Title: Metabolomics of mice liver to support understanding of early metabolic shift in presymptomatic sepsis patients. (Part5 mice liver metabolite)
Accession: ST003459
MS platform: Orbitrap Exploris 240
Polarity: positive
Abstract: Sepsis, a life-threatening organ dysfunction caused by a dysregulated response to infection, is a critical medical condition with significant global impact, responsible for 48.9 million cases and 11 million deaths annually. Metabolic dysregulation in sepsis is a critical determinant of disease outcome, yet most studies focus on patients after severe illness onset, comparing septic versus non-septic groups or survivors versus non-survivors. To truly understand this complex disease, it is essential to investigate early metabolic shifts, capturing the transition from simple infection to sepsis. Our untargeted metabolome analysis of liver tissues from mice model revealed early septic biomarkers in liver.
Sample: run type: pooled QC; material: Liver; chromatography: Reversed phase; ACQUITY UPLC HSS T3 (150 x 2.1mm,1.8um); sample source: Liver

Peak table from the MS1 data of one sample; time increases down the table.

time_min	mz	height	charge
1.34	177.087	5.3e5	-
1.34	209.019	1.4e5	-
1.35	370.074	3.2e5	-
1.37	69.034	4.8e5	-
1.37	103.039	4.2e5	-
1.37	170.092	4.1e5	-
1.37	276.167	3.9e5	-
1.37	115.037	3.6e5	-
1.37	144.102	3.5e5	-
1.38	192.979	3.8e5	-
1.38	181.033	2.0e5	-
1.38	158.962	1.3e5	-
1.39	332.274	1.3e6	-
1.39	69.137	8.5e5	-
1.39	172.166	6.7e5	-
1.39	111.148	6.1e5	-
1.39	191.102	3.7e5	-
1.39	114.055	3.0e5	-
1.39	66.116	1.8e5	-
1.39	136.021	1.7e5	-
1.39	68.130	1.7e5	-
1.39	119.959	1.6e5	-
1.40	323.217	1.2e6	-
1.40	163.110	1.2e6	-
1.40	85.028	1.1e6	-
1.40	203.086	5.3e5	-
1.40	73.969	4.3e5	-
1.40	279.191	2.8e5	-
1.40	173.092	2.0e5	-
1.40	275.135	1.9e5	-
1.40	120.065	1.2e5	-
1.41	69.045	5.5e5	-
1.41	248.124	3.2e5	-
1.41	129.066	2.4e5	-
1.41	313.310	2.3e5	-
1.41	560.079	1.6e5	-
1.41	263.087	1.4e5	-
1.42	235.092	3.4e5	-
1.42	177.087	2.6e5	-
1.43	120.102	1.1e6	-
1.43	76.076	3.3e5	-
1.44	325.113	1.2e6	1
1.44	365.105	1.0e6	1
1.44	304.162	7.5e5	-
1.44	114.091	4.6e5	1
1.44	381.079	4.3e5	-
1.44	145.050	2.1e5	-
1.44	374.166	1.3e5	-
1.46	222.097	7.3e5	1
1.46	458.187	6.1e5	1
1.46	161.092	5.6e5	-
1.46	221.113	3.0e5	-
1.46	278.128	2.9e5	-
1.46	205.082	1.8e5	-
1.46	586.195	1.6e5	-
1.46	707.222	1.3e5	-
1.47	215.995	6.4e5	-
1.47	144.066	5.7e5	1
1.47	210.089	1.9e5	-
1.47	98.060	1.8e5	-
1.48	120.065	1.9e5	-
1.48	175.071	1.4e5	-
1.49	89.964	5.5e5	-
1.49	249.063	1.8e5	-
1.50	168.066	1.1e6	-
1.50	173.042	6.4e5	-
1.50	260.053	4.9e5	1
1.50	168.087	3.8e5	-
1.50	126.055	3.1e5	-
1.50	465.169	3.0e5	-
1.50	150.076	1.9e5	-
1.51	176.128	8.6e5	-
1.53	286.115	1.9e5	-
1.53	192.123	1.7e5	-
1.53	224.113	1.2e5	-
1.54	147.076	1.1e6	-
1.54	345.078	4.6e5	-
1.54	134.961	1.7e5	-
1.54	87.055	1.4e5	-
1.54	304.162	1.4e5	-
1.55	191.103	1.1e6	-
1.55	219.098	1.0e6	-
1.55	100.076	8.9e5	-
1.55	201.087	8.9e5	1
1.55	87.044	8.0e5	-
1.55	143.082	7.9e5	-
1.55	157.061	7.1e5	-
1.55	249.108	7.0e5	-
1.55	162.956	6.3e5	-
1.55	276.119	5.9e5	-
1.55	162.076	5.7e5	-
1.55	244.166	5.5e5	-
1.55	133.074	5.2e5	-
1.55	317.193	4.8e5	-
1.55	218.113	4.4e5	1
1.55	263.087	3.8e5	-
1.55	188.128	3.2e5	-
1.55	148.060	3.1e5	-
1.55	102.055	3.1e5	-
1.55	200.103	2.7e5	-
1.55	252.144	2.7e5	-
1.55	298.151	2.6e5	-
1.55	387.145	2.5e5	-
1.55	161.092	2.4e5	-
1.55	97.028	2.3e5	-
1.55	163.940	2.2e5	-
1.55	276.192	2.1e5	-
1.55	203.102	2.0e5	-
1.55	481.014	2.0e5	-
1.55	172.992	2.0e5	-
1.55	88.022	2.0e5	-
1.55	111.055	1.7e5	-
1.55	250.086	1.7e5	-
1.55	227.114	1.6e5	-
1.55	187.071	1.6e5	-
1.55	186.112	1.6e5	-
1.55	127.050	1.6e5	-
1.55	119.959	1.6e5	-
1.55	278.128	1.5e5	-
1.55	173.092	1.5e5	-
1.55	404.226	1.4e5	-
1.55	328.162	1.4e5	-
1.55	362.167	1.3e5	-
1.55	90.971	1.3e5	-
1.55	306.130	1.3e5	-
1.55	205.082	1.3e5	-
1.55	72.961	1.2e5	-
1.56	255.145	7.1e5	1
1.56	244.129	1.4e5	-
1.56	260.197	1.2e5	-
1.57	210.061	5.3e5	-
1.57	102.091	2.9e5	-
1.57	169.097	1.4e5	-
1.57	215.016	1.2e5	-
1.58	193.064	1.6e5	-
1.59	237.090	1.3e5	-
1.61	277.103	5.9e5	1
1.61	116.071	5.6e5	-
1.61	132.102	4.7e5	1
1.61	259.092	4.5e5	-
1.61	521.106	4.3e5	1
1.61	292.018	3.1e5	1
1.61	459.184	2.0e5	-
1.61	252.078	1.9e5	-
1.61	171.076	1.6e5	-
1.61	119.959	1.4e5	-
1.61	302.026	1.3e5	-
1.61	365.105	1.2e5	-
1.62	246.091	1.2e5	-
1.63	116.107	1.8e5	-
1.64	175.108	1.7e5	-
1.66	217.118	2.7e5	-
1.66	288.228	2.3e5	-
1.68	113.060	1.8e5	-
1.68	188.115	1.4e5	-
1.69	260.172	1.3e5	-
1.70	89.964	6.7e5	-
1.72	248.113	3.3e5	1
1.72	189.123	3.3e5	-
1.72	248.160	2.3e5	-
1.72	263.889	2.0e5	-
1.72	190.144	1.7e5	1
1.72	95.060	1.4e5	-
1.72	142.069	1.2e5	-
1.75	204.147	2.3e5	-
1.75	302.067	2.2e5	-
1.76	198.087	1.3e6	1
1.76	187.108	8.5e5	1
1.76	69.045	4.5e5	-
1.76	114.091	2.9e5	-
1.76	281.107	2.7e5	-
1.78	232.129	6.1e5	1
1.78	89.964	5.5e5	-
1.78	317.193	2.0e5	1
1.78	147.076	1.7e5	-
1.78	462.825	1.2e5	1
1.79	360.224	1.6e5	-
1.79	173.092	1.4e5	-
1.81	253.129	4.2e5	-
1.81	123.055	2.5e5	-
1.81	324.059	1.3e5	-
1.82	218.011	4.9e5	1
1.82	363.151	3.4e5	1
1.82	255.098	1.3e5	-
1.83	389.104	3.2e5	-
1.84	278.153	1.3e6	1
1.84	177.087	1.1e6	-
1.84	89.964	4.8e5	-
1.86	418.157	7.3e5	1
1.86	101.060	2.7e5	-
1.86	287.117	2.3e5	-
1.87	80.049	1.3e6	1
1.87	144.048	9.8e5	-
1.87	260.172	5.7e5	-
1.87	104.071	4.5e5	-
1.87	347.204	1.9e5	-
1.87	684.256	1.5e5	-
1.87	305.182	1.4e5	-
1.87	119.959	1.2e5	-
1.88	222.112	1.1e6	1
1.88	256.275	4.8e5	-
1.88	167.091	3.4e5	-
1.88	245.113	2.1e5	-
1.88	289.187	2.1e5	-
1.88	255.145	2.1e5	-
1.88	140.143	2.1e5	-
1.88	207.098	2.0e5	-
1.89	180.069	2.6e5	1
1.89	267.137	1.7e5	-
1.89	244.111	1.4e5	-
1.89	383.105	1.4e5	-
1.89	245.161	1.3e5	-
1.90	205.118	1.3e6	1
1.90	246.156	1.1e6	1
1.90	134.081	5.3e5	-
1.90	89.964	4.8e5	-
1.90	114.091	2.9e5	-
1.90	241.130	2.4e5	-
1.90	185.128	1.7e5	-
1.90	369.250	1.5e5	1
1.93	84.044	1.1e6	1
1.93	176.103	4.1e5	-
1.93	73.969	2.7e5	-
1.93	262.001	1.2e5	-
1.94	132.958	2.7e5	-
1.95	173.092	4.5e5	1
1.95	246.181	3.0e5	-
1.96	195.086	7.3e5	1
1.96	127.039	6.1e5	-
1.96	295.011	4.8e5	1
1.96	97.028	4.0e5	-
1.96	233.042	3.8e5	1
1.96	333.213	2.9e5	-
1.96	276.155	1.7e5	-
1.96	215.123	1.6e5	-
1.96	238.109	1.5e5	-
1.96	69.034	1.5e5	-
1.96	109.028	1.2e5	-
1.96	203.102	1.2e5	-
1.99	205.100	6.4e5	1
1.99	272.172	1.8e5	-
2.01	130.086	6.4e5	-
2.01	212.103	1.8e5	-
2.02	114.091	2.8e5	-
2.03	150.969	1.5e5	-
2.04	418.157	7.5e5	1
2.06	189.087	9.2e5	1
2.06	172.060	4.9e5	-
2.06	130.050	3.9e5	-
2.07	144.066	9.1e5	1
2.07	166.086	2.7e5	-
2.07	211.069	2.4e5	-
2.07	73.969	2.1e5	-
2.07	102.055	1.5e5	-
2.08	189.073	3.1e5	-
2.08	233.149	1.3e5	-
2.08	303.203	1.3e5	-
2.09	190.964	7.1e5	1
2.09	308.899	1.8e5	1
2.09	162.969	1.7e5	-
2.09	144.958	1.5e5	-
2.11	233.113	9.3e5	1
2.12	264.101	2.0e5	-
2.12	361.219	1.4e5	-
2.13	114.091	2.8e5	-
2.14	101.060	8.2e5	1
2.14	146.118	4.5e5	1
2.14	73.969	2.7e5	-
2.14	119.959	1.4e5	-
2.15	230.113	2.1e5	-
2.15	113.060	1.9e5	-
2.15	176.984	1.3e5	-
2.17	189.123	4.0e5	1
2.18	84.044	2.5e5	-
2.19	201.123	1.2e5	-
2.21	246.156	3.5e5	1
2.21	74.096	2.2e5	-
2.23	457.169	1.4e5	1
2.28	158.118	9.6e5	1
2.33	249.983	2.2e5	-
2.33	102.055	1.9e5	-
2.33	353.029	1.2e5	-
2.34	333.188	2.1e5	1
2.38	74.096	2.3e5	-
2.40	274.187	5.4e5	1
2.40	237.090	1.9e5	1
2.40	113.060	1.8e5	-
2.44	118.086	9.4e5	-
2.44	260.160	2.0e5	-
2.44	85.028	1.9e5	-
2.44	119.959	1.3e5	-
2.45	145.049	3.0e5	1
2.46	141.066	3.1e5	1
2.47	308.091	1.0e6	1
2.47	161.092	8.7e5	1
2.47	260.197	5.8e5	1
2.48	114.091	2.8e5	-
2.48	90.055	1.6e5	-
2.49	113.035	1.2e5	-
2.53	276.167	6.2e5	1
2.56	462.825	1.3e5	-
2.59	218.113	5.8e5	1
2.59	200.103	5.5e5	1
2.59	201.087	4.3e5	1
2.59	191.103	2.3e5	1
2.60	73.969	2.5e5	-
2.62	84.044	1.3e6	1
2.62	229.975	1.5e5	-
2.63	114.055	4.8e5	-
2.65	306.159	4.8e5	1
2.65	269.161	2.4e5	1
2.67	114.091	2.8e5	-
2.67	86.096	1.4e5	-
2.71	260.197	1.2e6	1
2.76	269.161	4.2e5	1
2.80	309.138	1.3e5	1
2.80	124.039	1.2e5	-
2.84	187.058	1.2e6	1
2.84	73.028	1.4e5	-
2.85	133.050	9.0e5	1
2.85	150.076	7.1e5	1
2.85	248.124	6.8e5	1
2.85	115.039	2.9e5	1
2.85	85.028	2.3e5	-
2.85	182.102	1.3e5	-
2.96	265.085	1.4e5	-
3.04	247.129	1.1e6	1
3.08	114.091	2.7e5	-
3.08	72.081	2.6e5	-
3.17	212.113	6.6e5	1
3.17	163.060	4.3e5	1
3.17	217.068	3.5e5	1
3.18	118.086	8.8e5	-
3.24	306.159	1.9e5	1
3.29	191.103	4.4e5	1
3.33	112.051	8.6e5	1
3.33	139.050	6.5e5	1
3.33	244.093	5.2e5	1
3.33	278.117	3.4e5	1
3.35	251.106	4.5e5	1
3.46	80.049	5.1e5	-
3.48	246.145	3.1e5	1
3.48	304.162	1.8e5	1
3.51	201.087	2.0e5	1
3.53	89.964	8.1e5	-
3.54	175.108	4.1e5	1
3.54	264.873	3.3e5	-
3.54	176.972	2.2e5	-
3.54	72.081	1.6e5	-
3.54	205.118	1.3e5	1
3.54	282.883	1.3e5	-
3.55	107.070	1.7e5	-
3.61	190.071	2.5e5	1
3.61	130.050	2.3e5	1
3.61	172.060	1.4e5	1
3.61	119.959	1.3e5	-
3.64	80.049	5.1e5	-
3.68	136.062	4.0e5	1
3.69	135.969	4.3e5	1
3.69	263.889	2.5e5	-
3.70	177.956	1.6e5	-
3.70	278.572	1.5e5	2
3.76	246.145	6.5e5	1
3.76	208.653	1.2e5	2
3.79	86.096	1.2e6	-
3.80	69.070	1.4e5	-
3.83	116.107	3.9e5	1
3.83	232.027	2.4e5	1
3.89	218.139	3.9e5	1
3.89	114.091	2.5e5	-
3.90	113.060	1.7e5	-
3.93	374.166	1.9e5	1
3.94	80.049	5.0e5	-
4.00	118.086	9.7e5	-
4.00	95.153	3.3e5	1
4.00	73.969	2.9e5	-
4.02	189.123	4.8e5	1
4.02	242.089	4.1e5	1
4.02	119.959	1.3e5	-
4.03	95.153	7.7e5	1
4.03	80.049	4.9e5	-
4.03	191.103	2.1e5	1
4.06	140.152	1.6e5	-
4.10	168.065	6.1e5	1
4.10	84.044	1.9e5	-
4.10	257.247	1.6e5	-
4.11	118.086	1.1e6	-
4.11	150.055	6.5e5	1
4.11	114.091	2.5e5	-
4.12	69.045	4.6e5	-
4.14	80.049	5.7e5	-
4.14	384.188	1.8e5	1
4.16	162.956	2.3e5	-
4.17	119.959	1.6e5	-
4.18	232.027	7.3e5	1
4.18	345.224	2.7e5	1
4.18	363.121	1.5e5	1
4.18	763.311	1.3e5	1
4.19	87.100	5.9e5	-
4.19	447.203	4.1e5	-
